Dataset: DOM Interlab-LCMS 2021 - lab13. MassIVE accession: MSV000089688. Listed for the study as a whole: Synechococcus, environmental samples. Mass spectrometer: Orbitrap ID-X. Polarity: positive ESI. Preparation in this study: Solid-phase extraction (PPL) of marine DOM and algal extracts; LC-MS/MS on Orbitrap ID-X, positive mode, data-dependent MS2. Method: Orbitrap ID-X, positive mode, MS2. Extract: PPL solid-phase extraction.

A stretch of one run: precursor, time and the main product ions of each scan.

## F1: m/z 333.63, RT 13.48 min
strong (>30%): 333.57 151.25 89.15 85.19 71.16 59.11
medium (5-30%): 333.61 251.30 241.43 165.22 133.22 130.22 123.24 121.22 109.21 81.15 69.14
weak (<5%): 333.67

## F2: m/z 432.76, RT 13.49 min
strong (>30%): 401.69 259.45 203.33 125.22
medium (5-30%): 415.72 402.69 260.45 245.42 217.36 189.30 181.34 163.31 157.28 153.24 135.21 107.19 97.20 83.17 81.15

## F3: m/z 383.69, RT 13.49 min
strong (>30%): 343.47 333.61 305.59 155.26 137.23 123.24 109.21 97.20 95.18 83.17 69.14
medium (5-30%): 383.66 369.67 338.68 334.61 179.32 163.31 121.22 111.23

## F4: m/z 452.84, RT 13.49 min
strong (>30%): 239.39 133.22 89.15
medium (5-30%): 240.39 177.29
weak (<5%): 435.80 195.32 151.25

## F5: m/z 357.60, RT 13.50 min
strong (>30%): 325.54 293.48 155.24
medium (5-30%): 357.60 326.55 294.49 291.52 181.28 167.25 157.26 121.22 113.15 111.14 107.19 99.12 97.11 95.18 93.16 87.11 85.09 81.15 67.12

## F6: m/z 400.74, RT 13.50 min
strong (>30%): 400.71 369.67 351.64 333.61 305.59 155.26 109.21 97.20 95.18 69.14
medium (5-30%): 400.68 400.65 383.70 382.62 370.67 365.67 163.31 137.23 123.24 121.22 111.23 83.17

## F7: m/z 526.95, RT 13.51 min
strong (>30%): 327.53 133.22 89.15
medium (5-30%): 526.95 510.92 509.91 328.53 283.46 239.39 177.29 134.22 130.22 85.19 71.16
weak (<5%): 90.15

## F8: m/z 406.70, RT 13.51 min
strong (>30%): 325.54 265.42 237.36 199.31 69.14
medium (5-30%): 406.73 406.70 389.67 357.60 326.55 293.48 291.52 281.43 276.54 263.40 173.27 155.24 95.18 83.17

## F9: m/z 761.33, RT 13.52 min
strong (>30%): 761.33 548.88 547.88 177.29 133.22 89.15
medium (5-30%): 283.46 265.43 221.36 175.27 134.22 87.13
weak (<5%): 503.81 459.74 353.57 131.20 130.22

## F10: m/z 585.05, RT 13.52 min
strong (>30%): 584.88 371.60 133.22 89.15
medium (5-30%): 585.05 372.60 327.53 309.55 307.53 275.47 221.36 211.34 177.29 173.54 155.22 134.22 121.22 109.21
weak (<5%): 568.01 464.68

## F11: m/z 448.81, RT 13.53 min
strong (>30%): 281.53
medium (5-30%): 448.75 311.57 282.53 279.51 139.21
weak (<5%): 109.21 95.18

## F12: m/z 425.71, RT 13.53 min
strong (>30%): 425.71 343.47
medium (5-30%): 385.54 384.54 375.66 344.48 240.39 239.39 173.55 133.22 95.18 89.15
weak (<5%): 409.72 408.75 407.72 159.20 134.22 133.23 109.21 101.16 90.15 81.15

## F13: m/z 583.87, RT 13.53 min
strong (>30%): 583.87 371.60 133.22 89.15
medium (5-30%): 583.94 550.80 464.68 463.67 307.53 289.50 283.46 275.47 221.36 211.34 177.29 173.55 173.54 155.22 135.25 109.21 81.15
weak (<5%): 568.01 565.84

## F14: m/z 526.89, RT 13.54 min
strong (>30%): 327.53 133.22 89.15
medium (5-30%): 526.95 510.91 509.91 328.53 177.29
weak (<5%): 283.46 239.39 221.36 71.16

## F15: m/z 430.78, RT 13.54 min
strong (>30%): 381.68 363.65 349.62 335.63 331.59 321.60 109.21 95.18
medium (5-30%): 430.76 413.74 399.71 382.68 367.65 353.66 345.62 336.63 215.38 138.23 123.24 121.22 83.17 81.15

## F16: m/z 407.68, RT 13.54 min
strong (>30%): 407.70 407.68 195.32 89.15 69.14
medium (5-30%): 389.67 281.43 265.42 263.40 237.36 213.34 199.31 183.30 173.54 173.27 133.22 109.21 95.18 83.17
weak (<5%): 391.73 390.67 375.66

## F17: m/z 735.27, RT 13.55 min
strong (>30%): 545.04 528.01 527.01 509.98 508.98
medium (5-30%): 735.17 546.04 490.95 282.56 280.75 276.73 268.27 264.53 251.00 244.47 191.33 173.54 152.71 146.86 146.85 146.84 141.00 109.21 107.19 88.79

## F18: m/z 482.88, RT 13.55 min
strong (>30%): 283.46 133.22 89.15
medium (5-30%): 482.88 466.84 465.84 284.46 195.32 177.29 130.22 71.16
weak (<5%): 239.39 173.54 134.22

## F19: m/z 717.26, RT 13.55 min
strong (>30%): 717.26 503.81 133.22 89.15
medium (5-30%): 504.81 221.36 177.29 173.54 87.13
weak (<5%): 459.74 134.22 131.20 130.22

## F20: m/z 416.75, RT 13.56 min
strong (>30%): 367.65 353.62 335.59 321.60 317.56 307.57 289.54 95.18 81.15
medium (5-30%): 416.73 416.69 399.71 368.65 349.62 336.60 149.17 123.24 121.22 109.21 97.20 67.12

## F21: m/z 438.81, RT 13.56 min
strong (>30%): 421.77 239.39 133.22 89.15
medium (5-30%): 422.78 240.39 177.29 151.25 130.22 85.19 71.16
weak (<5%): 195.32

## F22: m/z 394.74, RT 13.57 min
strong (>30%): 377.70 195.32 133.22 89.15
medium (5-30%): 378.70 196.32 177.29 151.25 107.18 85.19 71.16

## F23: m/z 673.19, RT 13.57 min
strong (>30%): 673.19 459.74 133.22 89.15
medium (5-30%): 460.74 221.36 177.29 134.22 130.22 87.13
weak (<5%): 415.67 283.46

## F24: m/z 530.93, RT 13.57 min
strong (>30%): 309.55 277.49 227.39 195.33 187.32 173.29 155.26 109.21
medium (5-30%): 530.88 481.83 395.67 310.55 295.52 291.52 278.50 188.32 149.28 95.18 81.15

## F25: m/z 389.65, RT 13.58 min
strong (>30%): 149.17
medium (5-30%): 389.66 358.63 357.60 173.54 167.20 150.18 146.85 146.83 109.21 95.18 81.15 71.16 69.14
weak (<5%): 389.75 377.86 371.72 358.60 285.13 242.63 199.06 173.09 146.86 146.84 113.09 78.79 69.82

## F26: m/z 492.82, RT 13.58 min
strong (>30%): 432.74 362.63 302.55 238.38
medium (5-30%): 492.86 492.82 433.74 372.66 363.63 349.60 348.60 334.61 303.55 289.45 288.52 239.38 201.31 178.30 173.54 134.19
weak (<5%): 192.26

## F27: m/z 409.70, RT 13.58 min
strong (>30%): 409.70 195.32 89.15
medium (5-30%): 409.64 369.61 364.68 359.65 196.32 173.55 173.54 165.29 133.22 121.22 109.21 101.16 95.18 90.15 71.16 69.14
weak (<5%): 397.70 393.71 377.68 205.77 137.08

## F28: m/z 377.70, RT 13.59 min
strong (>30%): 195.32 133.22 89.15
medium (5-30%): 377.70 377.64 345.62 179.27 177.29 173.54 151.25 130.22 117.17 107.18 85.19 73.10 71.16
weak (<5%): 196.32

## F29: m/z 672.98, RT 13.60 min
strong (>30%): 673.19 672.98 459.74 133.22 89.15
medium (5-30%): 568.87 460.74 221.36 177.29 173.54 87.13
weak (<5%): 415.67

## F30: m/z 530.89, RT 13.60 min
strong (>30%): 309.55 277.49 187.32 173.29 155.26 109.21
medium (5-30%): 530.88 495.86 481.83 463.84 463.80 310.55 295.52 291.52 278.50 227.39 195.33 149.28 95.18 83.17 81.15
